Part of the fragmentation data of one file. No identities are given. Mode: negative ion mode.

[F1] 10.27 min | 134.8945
Peak: 99.9259 / 7
Peak: 134.8948 / 100

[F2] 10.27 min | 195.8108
Peak: 160.8422 / 96
Peak: 195.8112 / 100

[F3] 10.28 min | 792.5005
Peak: 792.5002 / 100

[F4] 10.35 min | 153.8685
Peak: 153.8684 / 100

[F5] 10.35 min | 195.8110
Peak: 160.8418 / 90
Peak: 195.8108 / 100

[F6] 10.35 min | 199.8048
Peak: 162.8392 / 46
Peak: 164.8361 / 44
Peak: 199.8051 / 100

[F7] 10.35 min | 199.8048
Peak: 162.8392 / 49
Peak: 164.8362 / 46
Peak: 199.8052 / 100

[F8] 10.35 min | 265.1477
Peak: 96.9602 / 100
Peak: 265.1479 / 63

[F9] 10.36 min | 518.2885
Peak: 518.2885 / 100

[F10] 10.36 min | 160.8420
Peak: 116.9286 / 2
Peak: 160.8419 / 100

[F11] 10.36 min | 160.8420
Peak: 116.9287 / 12
Peak: 160.8423 / 100

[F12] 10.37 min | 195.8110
Peak: 195.8110 / 100

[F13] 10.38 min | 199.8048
Peak: 162.8392 / 100
Peak: 164.8362 / 91
Peak: 199.8052 / 71

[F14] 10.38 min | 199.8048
Peak: 162.8392 / 100
Peak: 164.8362 / 96
Peak: 199.8052 / 78

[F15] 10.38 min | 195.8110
Peak: 160.8423 / 100
Peak: 195.8111 / 39

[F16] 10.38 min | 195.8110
Peak: 160.8422 / 100
Peak: 195.8110 / 43

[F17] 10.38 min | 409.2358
Peak: 409.2360 / 100

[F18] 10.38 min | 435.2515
Peak: 435.2516 / 100

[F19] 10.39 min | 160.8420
Peak: 116.9287 / 9
Peak: 160.8422 / 100

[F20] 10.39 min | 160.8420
Peak: 116.9286 / 17
Peak: 160.8422 / 100

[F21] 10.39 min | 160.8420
Peak: 116.9287 / 82
Peak: 160.8423 / 100

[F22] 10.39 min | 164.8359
Peak: 136.9323 / 25
Peak: 164.8363 / 100

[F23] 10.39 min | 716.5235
Peak: 716.5234 / 100

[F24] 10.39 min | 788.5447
Peak: 788.5446 / 100

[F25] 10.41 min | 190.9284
Peak: 190.9281 / 100

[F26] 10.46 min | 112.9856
Peak: 68.9955 / 100
Peak: 112.9856 / 3

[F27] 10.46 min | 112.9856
Peak: 68.9955 / 100
Peak: 112.9856 / 4

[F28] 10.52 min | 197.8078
Peak: 160.8421 / 26
Peak: 162.8391 / 63
Peak: 197.8080 / 100

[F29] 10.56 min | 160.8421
Peak: 116.9286 / 2
Peak: 160.8422 / 100

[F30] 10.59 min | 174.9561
Peak: 174.9561 / 100

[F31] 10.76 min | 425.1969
Peak: 425.1969 / 100

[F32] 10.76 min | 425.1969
Peak: 397.2029 / 11
Peak: 425.1975 / 100

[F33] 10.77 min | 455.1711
Peak: 455.1711 / 100

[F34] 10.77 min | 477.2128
Peak: 431.2074 / 100

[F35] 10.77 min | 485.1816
Peak: 439.1762 / 100
Peak: 485.1816 / 89

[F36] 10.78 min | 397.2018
Peak: 355.1914 / 9
Peak: 397.2021 / 100

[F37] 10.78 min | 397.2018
Peak: 355.1915 / 9
Peak: 397.2022 / 100

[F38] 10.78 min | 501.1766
Peak: 501.1766 / 100

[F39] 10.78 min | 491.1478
Peak: 491.1478 / 100

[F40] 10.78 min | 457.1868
Peak: 457.1869 / 100

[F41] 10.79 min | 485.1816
Peak: 471.2021 / 14
Peak: 473.2179 / 100
Peak: 474.2212 / 29
Peak: 477.2128 / 23
Peak: 478.2160 / 6
Peak: 485.1816 / 43

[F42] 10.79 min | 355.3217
Peak: 355.3217 / 100

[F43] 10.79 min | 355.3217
Peak: 355.1570 / 3
Peak: 355.3220 / 100

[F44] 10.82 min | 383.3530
Peak: 337.3476 / 15
Peak: 383.3532 / 100

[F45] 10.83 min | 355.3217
Peak: 96.9601 / 25
Peak: 112.9857 / 55
Peak: 116.9286 / 28
Peak: 132.8679 / 23
Peak: 134.8653 / 18
Peak: 160.8421 / 41
Peak: 162.8391 / 39
Peak: 164.8360 / 12
Peak: 164.9272 / 12
Peak: 174.9560 / 100
Peak: 180.9734 / 13
Peak: 190.9284 / 12
Peak: 283.2641 / 12
Peak: 355.3216 / 60

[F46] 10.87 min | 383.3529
Peak: 337.3479 / 14
Peak: 383.3535 / 100

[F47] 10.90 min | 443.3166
Peak: 397.1299 / 31
Peak: 399.3271 / 100
Peak: 443.3121 / 48

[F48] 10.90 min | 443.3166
Peak: 399.3272 / 100
Peak: 443.3156 / 54

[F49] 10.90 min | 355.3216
Peak: 355.1539 / 9
Peak: 355.3221 / 100

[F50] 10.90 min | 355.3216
Peak: 355.1547 / 6
Peak: 355.3220 / 100

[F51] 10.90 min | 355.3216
Peak: 355.1547 / 9
Peak: 355.3221 / 100

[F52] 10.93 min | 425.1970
Peak: 397.2026 / 22
Peak: 425.1976 / 100

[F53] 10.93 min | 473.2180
Peak: 473.2180 / 100

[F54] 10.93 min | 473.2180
Peak: 431.2079 / 100
Peak: 473.2216 / 51

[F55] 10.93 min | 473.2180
Peak: 431.2076 / 100
Peak: 473.2213 / 54

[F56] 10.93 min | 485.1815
Peak: 439.1765 / 100
Peak: 485.1818 / 94

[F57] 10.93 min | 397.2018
Peak: 355.1914 / 9
Peak: 397.2021 / 100

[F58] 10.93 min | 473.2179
Peak: 431.2073 / 87
Peak: 473.2197 / 100

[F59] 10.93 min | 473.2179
Peak: 431.2073 / 86
Peak: 473.2204 / 100

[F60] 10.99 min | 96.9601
Peak: 78.9589 / 3
Peak: 79.9572 / 4
Peak: 96.9601 / 100

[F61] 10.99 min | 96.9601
Peak: 78.9589 / 3
Peak: 79.9572 / 4
Peak: 96.9601 / 100

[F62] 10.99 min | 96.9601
Peak: 78.9589 / 11
Peak: 79.9572 / 4
Peak: 96.9601 / 100

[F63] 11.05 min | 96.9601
Peak: 87.0086 / 11
Peak: 89.0243 / 24
Peak: 91.0036 / 91
Peak: 94.9808 / 7
Peak: 96.9601 / 100

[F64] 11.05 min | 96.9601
Peak: 78.9589 / 5
Peak: 79.9572 / 4
Peak: 96.9601 / 100

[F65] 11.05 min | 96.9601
Peak: 79.9572 / 4
Peak: 96.9601 / 100

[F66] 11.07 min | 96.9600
Peak: 78.9589 / 5
Peak: 79.9572 / 4
Peak: 96.9601 / 100

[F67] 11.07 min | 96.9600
Peak: 78.9590 / 8
Peak: 79.9573 / 4
Peak: 96.9602 / 100

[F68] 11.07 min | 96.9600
Peak: 78.9590 / 6
Peak: 79.9573 / 4
Peak: 96.9602 / 100

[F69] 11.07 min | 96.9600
Peak: 78.9589 / 14
Peak: 79.9572 / 4
Peak: 96.9601 / 100

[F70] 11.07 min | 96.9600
Peak: 78.9589 / 17
Peak: 96.9601 / 100

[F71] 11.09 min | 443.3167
Peak: 89.0244 / 18
Peak: 96.9601 / 72
Peak: 112.9857 / 69
Peak: 115.9207 / 13
Peak: 116.9286 / 59
Peak: 146.9612 / 10
Peak: 174.9560 / 100
Peak: 242.9433 / 15
Peak: 279.2327 / 7
Peak: 355.3217 / 21
Peak: 397.2018 / 7
Peak: 425.1969 / 25
Peak: 441.1917 / 23
Peak: 443.3165 / 15

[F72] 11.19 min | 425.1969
Peak: 397.2023 / 13
Peak: 425.1974 / 100

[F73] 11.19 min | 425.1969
Peak: 397.2023 / 16
Peak: 425.1975 / 100

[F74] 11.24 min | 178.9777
Peak: 178.9778 / 100

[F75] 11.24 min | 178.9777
Peak: 90.9981 / 22
Peak: 134.9880 / 100
Peak: 178.9778 / 27

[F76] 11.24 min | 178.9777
Peak: 90.9981 / 23
Peak: 134.9880 / 100
Peak: 178.9778 / 26

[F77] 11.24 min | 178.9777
Peak: 90.9981 / 23
Peak: 134.9880 / 100
Peak: 178.9779 / 27

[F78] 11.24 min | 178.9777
Peak: 90.9981 / 22
Peak: 134.9881 / 100
Peak: 178.9779 / 26

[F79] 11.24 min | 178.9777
Peak: 90.9981 / 23
Peak: 134.9881 / 100
Peak: 150.9540 / 9
Peak: 178.9780 / 27

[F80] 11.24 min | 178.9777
Peak: 134.9880 / 100
Peak: 150.9541 / 39

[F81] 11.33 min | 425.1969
Peak: 425.1969 / 100

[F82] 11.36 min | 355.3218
Peak: 88.9879 / 11
Peak: 89.0243 / 21
Peak: 96.9601 / 40
Peak: 112.9856 / 69
Peak: 115.9207 / 13
Peak: 116.9285 / 53
Peak: 146.9613 / 10
Peak: 152.9785 / 20
Peak: 154.9742 / 9
Peak: 174.9561 / 100
Peak: 180.9734 / 22
Peak: 242.9436 / 14
Peak: 355.3219 / 16
